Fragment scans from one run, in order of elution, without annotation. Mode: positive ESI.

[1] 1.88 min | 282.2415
128.132 (148), 133.034 (159), 135.113 (195), 137.067 (409), 149.058 (342), 153.088 (155), 163.075 (262), 165.170 (135), 167.159 (147), 177.133 (150), 180.015 (980), 180.978 (113), 182.046 (180), 183.015 (124), 205.070 (410), 221.974 (121), 223.031 (138), 245.172 (413), 246.198 (165), 247.204 (999), 248.235 (160), 249.050 (320), 262.070 (121), 263.178 (916), 264.069 (221), 264.890 (148), 265.215 (854), 266.152 (125)

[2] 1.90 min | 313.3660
117.147 (375), 123.085 (999), 137.064 (919), 139.178 (340), 140.052 (376), 173.086 (645), 177.209 (334), 237.084 (363), 239.118 (481), 247.770 (650), 251.049 (329), 252.974 (299), 255.022 (399), 257.002 (382), 257.210 (585), 265.971 (549), 276.054 (400), 277.101 (345), 281.024 (347), 288.746 (332), 293.741 (374), 294.030 (803), 295.077 (742), 295.369 (435), 296.139 (449), 297.038 (499), 297.245 (653), 299.834 (342)

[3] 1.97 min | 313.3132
109.150 (732), 111.073 (271), 123.091 (858), 139.080 (406), 164.997 (437), 173.022 (206), 191.123 (238), 213.115 (218), 228.083 (198), 234.741 (396), 236.854 (256), 237.212 (400), 239.194 (483), 251.044 (247), 252.968 (208), 253.949 (477), 257.242 (999), 267.912 (358), 271.028 (386), 275.866 (216), 284.201 (368), 290.681 (259), 293.054 (350), 294.039 (489), 295.052 (491), 297.226 (293), 299.023 (440), 309.963 (310)

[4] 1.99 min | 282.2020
111.099 (83), 114.132 (155), 135.021 (145), 137.035 (556), 149.085 (113), 151.127 (126), 163.107 (153), 171.022 (84), 177.161 (146), 179.232 (87), 180.032 (418), 202.110 (127), 204.956 (208), 206.000 (122), 220.066 (94), 221.175 (108), 235.091 (90), 239.127 (85), 244.256 (135), 245.149 (197), 247.199 (999), 249.123 (175), 252.092 (92), 262.113 (216), 263.143 (722), 264.145 (215), 265.228 (774), 266.178 (94)

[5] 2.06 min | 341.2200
133.022 (330), 137.051 (450), 138.022 (412), 164.161 (291), 209.115 (322), 227.197 (484), 227.934 (391), 229.209 (404), 247.264 (765), 267.034 (614), 268.166 (591), 269.209 (359), 270.122 (467), 277.105 (390), 281.144 (875), 281.866 (295), 282.220 (480), 284.116 (320), 285.332 (402), 298.743 (692), 304.147 (308), 305.931 (347), 312.142 (451), 321.874 (340), 322.213 (999), 323.132 (637), 325.101 (530), 328.131 (423)

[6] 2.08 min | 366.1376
111.088 (57), 164.906 (49), 183.106 (60), 195.001 (79), 196.116 (60), 204.897 (63), 230.976 (305), 246.928 (80), 259.008 (213), 263.147 (48), 280.002 (94), 284.148 (52), 292.022 (58), 311.032 (140), 321.008 (55), 323.983 (66), 329.072 (52), 330.797 (46), 336.895 (93), 345.693 (113), 345.968 (52), 346.938 (155), 347.152 (121), 348.105 (999), 349.179 (191), 349.742 (60), 360.710 (51), 363.741 (57)

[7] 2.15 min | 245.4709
130.027 (342), 130.993 (87), 133.036 (189), 137.140 (59), 146.095 (129), 147.001 (56), 153.991 (127), 161.092 (120), 170.053 (58), 175.147 (60), 177.147 (86), 184.150 (83), 185.044 (296), 185.803 (64), 189.178 (75), 197.116 (133), 198.140 (135), 198.962 (63), 203.130 (205), 212.116 (199), 217.018 (999), 225.115 (56), 225.836 (58), 226.208 (126), 227.002 (284), 228.038 (110), 228.946 (140), 229.834 (63)

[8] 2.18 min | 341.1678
123.077 (329), 152.084 (300), 155.022 (349), 157.106 (353), 168.022 (460), 229.180 (442), 236.148 (292), 241.928 (307), 246.053 (342), 247.091 (512), 265.252 (789), 268.244 (480), 279.147 (477), 280.179 (292), 281.162 (976), 282.348 (985), 285.254 (484), 296.999 (276), 299.719 (351), 312.049 (999), 312.741 (360), 318.996 (436), 322.249 (616), 323.097 (285), 324.165 (322), 325.132 (651), 328.057 (333), 338.086 (476)

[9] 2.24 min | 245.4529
118.053 (201), 118.993 (447), 120.057 (949), 121.096 (376), 130.024 (299), 131.033 (158), 149.118 (300), 153.896 (215), 163.050 (195), 165.959 (341), 183.084 (200), 184.973 (335), 185.192 (163), 196.959 (327), 198.114 (467), 198.914 (478), 199.181 (211), 202.082 (154), 209.928 (192), 216.147 (137), 217.189 (999), 225.966 (149), 226.929 (389), 227.114 (190), 227.866 (174), 228.771 (139), 236.053 (315), 237.803 (141)

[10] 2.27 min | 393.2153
134.061 (456), 148.956 (612), 196.960 (114), 199.115 (120), 239.987 (179), 240.986 (146), 249.211 (171), 251.185 (177), 260.818 (299), 265.189 (223), 267.114 (335), 268.120 (999), 269.126 (505), 270.126 (153), 278.788 (181), 279.139 (205), 305.168 (222), 322.181 (235), 323.147 (264), 331.035 (276), 334.944 (232), 335.238 (393), 352.275 (138), 355.985 (164), 358.011 (120), 373.991 (292), 374.938 (128), 376.330 (393)

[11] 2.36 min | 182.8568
120.106 (79), 121.020 (284), 124.995 (171), 136.995 (148), 139.055 (115), 139.897 (129), 141.883 (63), 159.913 (58), 163.052 (999), 163.946 (534), 164.990 (48), 180.929 (98)

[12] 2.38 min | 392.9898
134.053 (137), 149.043 (597), 166.969 (161), 199.098 (105), 224.126 (147), 227.070 (117), 235.017 (103), 251.114 (347), 259.958 (102), 260.903 (207), 267.087 (265), 268.115 (999), 269.069 (393), 278.718 (199), 279.033 (352), 297.187 (204), 322.257 (134), 323.200 (112), 335.228 (119), 347.898 (106), 349.212 (98), 371.423 (117), 372.930 (235), 374.068 (124), 374.892 (99), 375.247 (155), 376.223 (277), 383.801 (126)

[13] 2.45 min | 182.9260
110.015 (68), 119.053 (37), 123.058 (108), 124.021 (108), 135.109 (100), 137.095 (178), 141.889 (42), 145.019 (152), 159.834 (38), 163.037 (999), 163.849 (216), 164.984 (58), 166.991 (86), 172.147 (141)

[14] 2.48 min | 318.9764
117.991 (165), 133.925 (85), 155.899 (79), 156.126 (232), 161.085 (69), 187.118 (97), 189.060 (72), 201.037 (146), 216.986 (120), 230.991 (233), 232.934 (85), 241.022 (107), 243.116 (251), 243.982 (100), 248.979 (79), 256.022 (71), 256.995 (98), 267.116 (137), 277.914 (120), 283.058 (883), 284.132 (257), 296.951 (88), 299.175 (753), 300.201 (292), 301.058 (999), 302.112 (169), 303.805 (162), 314.022 (88)

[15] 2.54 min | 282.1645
111.066 (133), 121.046 (181), 123.127 (156), 125.103 (126), 133.126 (106), 135.140 (143), 149.178 (227), 163.059 (232), 177.090 (173), 178.994 (173), 180.043 (369), 191.177 (110), 197.112 (154), 205.183 (114), 220.141 (136), 221.206 (114), 226.195 (110), 229.174 (105), 237.244 (103), 244.147 (138), 245.146 (236), 247.179 (874), 247.312 (118), 248.233 (185), 249.030 (325), 262.094 (158), 263.200 (748), 265.218 (999)

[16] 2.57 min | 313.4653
109.123 (796), 111.099 (409), 123.065 (369), 139.938 (203), 150.084 (168), 207.115 (279), 215.089 (335), 227.122 (247), 235.022 (167), 237.958 (229), 239.223 (189), 240.928 (206), 252.093 (209), 253.065 (254), 253.984 (582), 257.180 (524), 258.209 (332), 280.144 (182), 283.178 (217), 288.834 (159), 292.037 (215), 294.082 (468), 295.046 (999), 296.007 (158), 296.357 (279), 296.900 (185), 303.053 (329), 304.959 (308)

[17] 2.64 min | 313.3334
101.115 (441), 109.105 (910), 111.076 (562), 123.118 (862), 124.053 (359), 139.042 (478), 172.960 (335), 182.838 (719), 198.209 (440), 212.985 (389), 221.147 (496), 235.991 (350), 236.957 (422), 250.949 (380), 251.960 (350), 253.235 (329), 256.084 (922), 268.017 (631), 269.011 (371), 271.273 (432), 277.011 (567), 279.957 (573), 284.959 (351), 294.068 (653), 295.115 (557), 296.054 (999), 299.928 (565), 301.147 (496)

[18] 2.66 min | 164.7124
107.210 (134), 139.960 (460), 145.076 (999), 162.460 (242)

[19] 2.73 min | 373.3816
112.022 (39), 138.147 (60), 146.959 (42), 179.115 (114), 181.026 (41), 200.150 (46), 225.155 (999), 226.082 (131), 228.084 (116), 229.048 (96), 249.151 (70), 253.112 (890), 254.079 (123), 255.082 (50), 261.147 (42), 265.057 (171), 265.237 (52), 283.063 (53), 284.214 (71), 295.122 (52), 327.110 (414), 328.150 (48), 345.138 (505), 345.795 (58), 346.231 (129), 355.211 (233), 356.052 (100), 371.248 (71)

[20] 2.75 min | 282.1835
109.101 (123), 123.054 (170), 124.993 (94), 134.006 (85), 135.080 (100), 152.131 (99), 153.045 (141), 163.145 (190), 176.968 (101), 179.968 (457), 181.105 (244), 191.115 (248), 197.057 (117), 205.147 (252), 210.999 (109), 221.233 (116), 222.012 (190), 245.162 (269), 246.211 (115), 247.177 (702), 248.287 (143), 248.904 (82), 262.031 (92), 263.149 (868), 263.957 (109), 264.154 (99), 265.175 (999), 266.154 (105)

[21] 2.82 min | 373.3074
124.029 (49), 151.022 (40), 157.115 (43), 179.086 (140), 207.096 (94), 208.122 (44), 209.991 (47), 218.258 (72), 225.102 (853), 226.087 (122), 228.092 (139), 246.119 (72), 253.108 (833), 254.103 (86), 265.119 (407), 266.130 (44), 267.199 (50), 299.152 (81), 327.103 (912), 328.152 (124), 337.024 (46), 338.062 (68), 345.124 (821), 346.099 (227), 348.018 (59), 354.123 (68), 355.141 (999), 356.104 (232)

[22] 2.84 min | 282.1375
109.133 (228), 123.154 (84), 125.074 (107), 135.069 (118), 136.131 (95), 138.980 (108), 149.153 (189), 151.048 (115), 152.963 (94), 163.141 (163), 177.213 (227), 179.118 (86), 179.980 (634), 185.075 (115), 191.010 (122), 205.078 (280), 219.103 (110), 220.008 (211), 221.831 (95), 235.054 (90), 245.136 (366), 247.216 (999), 248.181 (120), 249.055 (338), 262.196 (209), 263.122 (824), 264.128 (236), 265.275 (849)

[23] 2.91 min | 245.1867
101.993 (92), 109.064 (129), 118.964 (104), 119.974 (195), 123.077 (117), 136.928 (65), 147.082 (71), 149.115 (71), 154.122 (104), 167.022 (197), 173.050 (140), 183.020 (246), 189.116 (113), 200.977 (118), 203.022 (91), 203.833 (126), 211.959 (119), 215.089 (461), 217.027 (999), 217.168 (208), 225.145 (107), 225.841 (131), 226.049 (177), 227.017 (517), 227.153 (74), 227.805 (72), 232.053 (104)

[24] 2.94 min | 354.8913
239.164 (47), 253.058 (59), 265.098 (999), 266.083 (141), 267.092 (37), 281.189 (37), 295.071 (231), 307.060 (98), 308.048 (53), 309.152 (38), 327.111 (492), 328.147 (60), 335.174 (59), 336.013 (63), 337.165 (65)

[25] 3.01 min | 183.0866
109.094 (436), 117.022 (163), 123.054 (497), 125.107 (171), 135.022 (115), 137.023 (135), 139.053 (152), 141.932 (269), 148.928 (134), 153.083 (61), 157.920 (232), 159.896 (85), 160.896 (58), 163.129 (999), 163.803 (89), 164.026 (159), 165.062 (776), 166.036 (43)

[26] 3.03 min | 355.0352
150.092 (33), 210.062 (39), 224.968 (31), 253.030 (70), 265.108 (999), 266.083 (117), 267.096 (54), 281.127 (44), 295.110 (164), 296.080 (43), 307.058 (77), 308.107 (59), 309.106 (58), 327.152 (436), 328.227 (30), 335.138 (95), 336.023 (32), 336.900 (36), 337.153 (62)

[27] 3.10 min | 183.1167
109.101 (280), 110.102 (258), 111.021 (68), 123.083 (342), 125.005 (305), 133.021 (78), 138.995 (706), 140.022 (114), 141.890 (406), 145.014 (387), 147.090 (872), 152.980 (306), 160.146 (360), 161.931 (158), 162.841 (100), 163.034 (999), 163.209 (353), 163.935 (635), 165.017 (718), 165.882 (177)

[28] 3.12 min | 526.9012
176.079 (999), 204.062 (370), 222.091 (517), 223.110 (130), 231.898 (77), 275.074 (97), 276.167 (83), 321.140 (746), 322.117 (143), 345.127 (158), 363.185 (95), 413.279 (97), 435.782 (77), 467.175 (165), 478.063 (79), 489.061 (134), 489.985 (382), 490.252 (100), 491.770 (95), 492.259 (83), 492.979 (115), 497.059 (81), 507.139 (305), 508.018 (225), 509.128 (276), 509.445 (86), 510.259 (247), 511.209 (175)

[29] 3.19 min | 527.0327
176.079 (769), 177.075 (121), 203.982 (444), 222.022 (599), 321.100 (999), 321.222 (121), 328.030 (72), 334.054 (102), 336.119 (81), 381.918 (93), 413.203 (100), 433.054 (73), 462.727 (103), 463.194 (120), 464.980 (114), 465.768 (100), 467.051 (71), 468.209 (80), 475.259 (85), 490.066 (253), 490.920 (88), 491.932 (188), 495.073 (181), 507.159 (273), 507.814 (102), 508.140 (143), 509.176 (306), 515.366 (82)

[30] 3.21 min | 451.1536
306.142 (33), 316.070 (100), 317.074 (49), 334.107 (83), 344.065 (56), 362.013 (58), 415.064 (30), 432.073 (58), 433.169 (999), 434.208 (194)

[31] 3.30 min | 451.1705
316.103 (139), 334.096 (43), 344.079 (58), 362.030 (51), 415.136 (37), 433.191 (999), 434.161 (134)

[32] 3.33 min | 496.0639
172.083 (69), 220.081 (178), 230.997 (238), 248.100 (98), 272.030 (124), 306.046 (94), 316.096 (90), 334.153 (120), 348.103 (507), 378.107 (59), 405.137 (340), 406.113 (91), 423.114 (136), 433.012 (66), 434.186 (80), 436.110 (63), 451.128 (245), 454.076 (68), 457.183 (64), 459.156 (136), 460.110 (290), 461.105 (113), 473.037 (68), 476.215 (91), 477.156 (668), 478.122 (999), 478.844 (60), 479.157 (391)

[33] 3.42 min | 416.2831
168.016 (115), 211.013 (115), 253.044 (168), 271.021 (999), 271.962 (86), 289.013 (30), 296.059 (92), 335.116 (35), 355.047 (35), 356.058 (639), 357.078 (83), 371.105 (30), 379.072 (30), 396.352 (57), 397.144 (46), 398.065 (195)

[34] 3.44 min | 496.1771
147.988 (52), 219.941 (74), 231.021 (111), 248.068 (133), 288.089 (48), 306.129 (78), 316.029 (87), 324.119 (44), 333.933 (44), 348.123 (197), 366.145 (48), 405.129 (94), 423.151 (73), 432.021 (153), 433.139 (204), 433.400 (49), 435.995 (52), 451.179 (109), 459.106 (129), 460.104 (242), 461.113 (64), 476.133 (60), 476.867 (58), 477.162 (424), 477.333 (53), 478.123 (999), 479.154 (290), 479.964 (48)

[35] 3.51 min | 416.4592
167.993 (115), 210.989 (160), 244.990 (32), 253.004 (117), 271.006 (999), 272.095 (79), 296.063 (42), 326.835 (31), 327.181 (33), 336.680 (39), 347.902 (55), 354.981 (45), 356.106 (667), 357.203 (110), 369.075 (33), 370.011 (33), 379.048 (32), 379.968 (54), 382.124 (30), 386.231 (31), 396.993 (30), 397.233 (39), 398.015 (141), 399.074 (81)

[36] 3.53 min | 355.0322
221.177 (32), 253.123 (41), 253.982 (45), 265.234 (79), 281.119 (51), 295.064 (203), 296.101 (35), 307.045 (40), 308.052 (44), 309.084 (65), 310.238 (32), 310.997 (42), 327.115 (999), 328.160 (118), 334.916 (59), 335.103 (47), 336.081 (110), 336.893 (40), 337.123 (71)

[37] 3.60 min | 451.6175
300.056 (117), 316.065 (150), 334.098 (43), 344.058 (65), 415.127 (37), 432.066 (33), 433.159 (999), 434.172 (190), 435.114 (102)

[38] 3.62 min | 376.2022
111.082 (90), 128.030 (114), 152.981 (51), 171.048 (61), 189.050 (161), 231.034 (564), 232.066 (38), 249.034 (492), 316.079 (231), 334.077 (57), 348.149 (55), 356.139 (47), 357.072 (31), 358.073 (999), 359.025 (91)

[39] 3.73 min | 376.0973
111.050 (47), 128.018 (41), 189.032 (70), 231.010 (246), 249.005 (237), 316.065 (155), 334.097 (37), 358.089 (999), 359.093 (113)

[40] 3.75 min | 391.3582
128.040 (38), 149.056 (170), 187.084 (31), 199.046 (78), 207.021 (304), 216.021 (41), 227.060 (179), 228.074 (55), 245.107 (188), 246.026 (48), 276.116 (34), 292.119 (44), 300.032 (159), 302.034 (37), 330.040 (34), 345.135 (49), 355.153 (79), 361.958 (34), 363.169 (661), 364.186 (87), 372.156 (108), 373.153 (999), 374.167 (255), 375.086 (50)

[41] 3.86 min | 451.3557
189.040 (71), 207.018 (65), 238.074 (36), 306.042 (46), 316.078 (723), 317.078 (82), 334.123 (155), 335.030 (48), 344.007 (290), 345.038 (75), 415.160 (86), 433.166 (999), 434.210 (164), 435.172 (78)

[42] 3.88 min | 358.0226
104.990 (56), 111.008 (309), 112.001 (55), 128.009 (298), 129.008 (93), 142.015 (64), 153.013 (916), 154.967 (92), 185.033 (82), 210.993 (118), 229.037 (999), 230.005 (110), 231.016 (61), 237.965 (90), 258.984 (266), 270.036 (64), 272.030 (59), 276.147 (56), 288.059 (69), 298.043 (119), 316.030 (226), 316.162 (78), 325.001 (117), 325.996 (84), 338.165 (236), 338.999 (144), 340.013 (156), 341.188 (77)

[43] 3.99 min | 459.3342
168.044 (35), 210.038 (40), 240.051 (486), 240.960 (38), 270.049 (47), 296.016 (50), 314.040 (999), 315.048 (155), 316.008 (39), 332.084 (80), 441.123 (55), 442.181 (50)

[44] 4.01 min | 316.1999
100.122 (999), 111.060 (289), 128.004 (793), 129.033 (189), 145.929 (134), 146.061 (42), 153.112 (169), 170.947 (89), 178.022 (45), 189.009 (236), 212.114 (44), 227.991 (44), 229.076 (81), 243.150 (67), 246.056 (53), 246.928 (41), 254.853 (41), 256.033 (678), 271.147 (47), 273.138 (87), 274.041 (548), 279.196 (52), 285.978 (59), 288.057 (88), 296.160 (120), 298.037 (198), 298.966 (43), 305.025 (47)

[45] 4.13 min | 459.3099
168.007 (59), 169.044 (39), 208.080 (31), 209.990 (86), 226.099 (54), 240.021 (263), 254.127 (89), 270.076 (122), 296.105 (170), 297.044 (48), 310.104 (40), 314.071 (999), 315.117 (117), 316.114 (35), 319.031 (46), 332.100 (100), 360.180 (30), 369.097 (37), 399.097 (35), 399.986 (44), 413.108 (40), 423.017 (90), 424.203 (50), 440.065 (89), 441.121 (116), 442.082 (136)

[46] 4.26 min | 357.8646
100.088 (52), 111.044 (999), 128.030 (65), 129.004 (63), 132.041 (40), 153.029 (647), 229.053 (138), 238.054 (89), 256.023 (37), 293.002 (45), 298.993 (32), 314.169 (62), 315.043 (48), 317.197 (44), 320.024 (39), 324.078 (49), 325.945 (31), 328.260 (37), 338.059 (116), 339.236 (101), 340.099 (157), 341.116 (64), 356.154 (31)

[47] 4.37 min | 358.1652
111.049 (370), 127.989 (91), 153.001 (999), 153.969 (76), 316.022 (124), 341.188 (66)

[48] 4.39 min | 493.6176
189.053 (70), 231.020 (137), 248.999 (75), 259.022 (90), 316.061 (88), 334.072 (32), 344.022 (76), 358.103 (788), 358.933 (36), 359.127 (51), 376.086 (123), 404.060 (139), 432.063 (125), 433.191 (32), 447.193 (47), 457.100 (44), 459.266 (54), 474.101 (77), 475.153 (999), 476.168 (206), 477.079 (67)

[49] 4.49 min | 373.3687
179.176 (49), 181.168 (44), 200.091 (54), 207.138 (59), 218.087 (128), 225.118 (550), 226.157 (76), 228.132 (110), 246.093 (30), 253.103 (999), 254.126 (138), 307.106 (55), 327.085 (36), 345.134 (693), 346.172 (143), 355.153 (638), 356.161 (105)

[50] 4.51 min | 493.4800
153.024 (49), 231.038 (203), 249.033 (52), 259.040 (154), 316.084 (38), 344.081 (115), 348.069 (60), 358.086 (694), 359.079 (93), 376.096 (134), 404.097 (195), 405.075 (40), 432.206 (40), 433.137 (46), 457.152 (51), 475.172 (999), 476.139 (221)

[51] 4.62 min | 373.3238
162.068 (39), 181.108 (42), 201.039 (43), 207.076 (101), 208.047 (58), 218.131 (61), 221.121 (40), 223.078 (37), 225.056 (414), 228.056 (110), 253.072 (999), 254.120 (137), 258.219 (51), 266.894 (45), 307.117 (49), 310.970 (38), 311.986 (42), 327.102 (112), 330.148 (88), 335.123 (228), 336.108 (147), 337.078 (52), 345.129 (717), 346.193 (137), 351.091 (39), 354.045 (61), 355.155 (723), 356.088 (200)

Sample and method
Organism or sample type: Fungi
MS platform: amaZon X
Preparation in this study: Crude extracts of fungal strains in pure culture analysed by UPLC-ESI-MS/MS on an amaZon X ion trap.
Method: UPLC-ESI-MS/MS, amaZon X
Material: crude extract of pure fungal culture
Setting: root endosphere isolate
Project: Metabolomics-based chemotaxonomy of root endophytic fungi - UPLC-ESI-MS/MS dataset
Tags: Endophytes, Fungi
Repository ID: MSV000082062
